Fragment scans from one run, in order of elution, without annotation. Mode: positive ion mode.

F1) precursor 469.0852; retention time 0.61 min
OTHER PEAKS: m/z 168.9694	170.0469	191.0201	230.0394	259.0467	280.0045	294.9313	307.0363	363.9249	427.0751	431.0439	450.0376	465.9549	466.1995	467.1831
MAIN PEAKS: m/z 162.0571	243.0304	246.0370

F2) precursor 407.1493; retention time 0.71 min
OTHER PEAKS: m/z 139.0322	190.1697	196.0637	205.0924	210.0537	211.0559	214.8714	218.9975	232.0573	255.0950	258.8921	269.1739	299.9534	337.2163	341.2316	372.2514	383.9263
MAIN PEAKS: m/z 407.1505

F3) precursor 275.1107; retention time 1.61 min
OTHER PEAKS: m/z 116.0748	118.0671	145.1060	209.1191	213.1274	230.9237	231.0888	233.9174	270.9589
MAIN PEAKS: m/z 275.1116

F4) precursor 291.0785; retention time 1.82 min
OTHER PEAKS: m/z 86.9903	111.0446	159.0329	163.0332	165.0590	166.0735	177.0478	178.0513	190.0059	195.0523	222.0730	247.0852	265.0950	272.0612	273.0444	278.8936
MAIN PEAKS: m/z 289.0898	291.0820

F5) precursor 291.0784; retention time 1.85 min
OTHER PEAKS: m/z 130.0589	142.0504	174.9716	189.9988	192.0192	195.0547	203.0558	215.9318	221.0699	231.0892	251.0762	265.0947
MAIN PEAKS: m/z 289.0890	291.0819

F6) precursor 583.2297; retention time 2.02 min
MAIN PEAKS: m/z 140.0635	170.0391	177.9941	289.9458	322.9431	343.0734	360.0080	369.0508	379.9853	398.9907	411.2263	451.1117	489.1303	491.1617	494.3738	499.1668	501.9438	505.3322

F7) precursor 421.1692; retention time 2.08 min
OTHER PEAKS: m/z 84.0820	161.1033	164.1044	174.0807	215.0941	264.8495	277.1008	286.0001	303.1273	349.1409	357.2006	365.0688	367.0651	373.2392	381.1306	405.1376
MAIN PEAKS: m/z 347.1318	421.1690

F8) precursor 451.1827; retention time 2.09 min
OTHER PEAKS: m/z 111.0415	130.0502	191.0218	195.0741	197.0160	217.1604	238.0112	239.0634	261.0899	268.0331	281.1018	339.0764	351.1344	351.1688	352.1609	431.1460	433.1870
MAIN PEAKS: m/z 451.1798

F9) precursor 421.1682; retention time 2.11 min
OTHER PEAKS: m/z 174.9830	178.1106	199.1093	207.0373	233.1705	253.1884	291.0118	295.0460	303.1686	306.8868	327.2031	341.1898	344.2395	347.1339	403.1168	419.1841	419.2458
MAIN PEAKS: m/z 421.1668

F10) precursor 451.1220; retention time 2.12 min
OTHER PEAKS: m/z 112.0488	117.0517	117.0686	147.1122	150.0565	230.0865	247.0884	268.1158	275.1140	277.1124	277.1414	283.1195	327.1404	331.1746	351.0797	371.1604	449.1187
MAIN PEAKS: m/z 451.1255

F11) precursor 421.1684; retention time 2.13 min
OTHER PEAKS: m/z 149.0197	170.9985	192.0309	225.0717	231.0889	231.9792	251.8816	285.8382	287.0645	290.0558	291.0921	307.0991	313.2058	358.1889	376.2008	390.1068	413.9948
MAIN PEAKS: m/z 421.1707

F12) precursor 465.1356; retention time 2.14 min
OTHER PEAKS: m/z 122.0353	133.0887	226.8779	234.0208	239.0464	245.9743	254.0934	269.0384	277.1185	311.8131	313.0798	323.0356	327.9844	343.1215	405.2381	463.0549	463.1714
MAIN PEAKS: m/z 465.1372

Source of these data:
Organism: Homo sapiens
Mass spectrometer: maXis
Study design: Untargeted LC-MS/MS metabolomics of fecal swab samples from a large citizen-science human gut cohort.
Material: feces
Extract: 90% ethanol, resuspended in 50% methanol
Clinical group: unhealthy (not otherwise specified)
Title: AmericanGut3K dataset
Keywords: Fecal
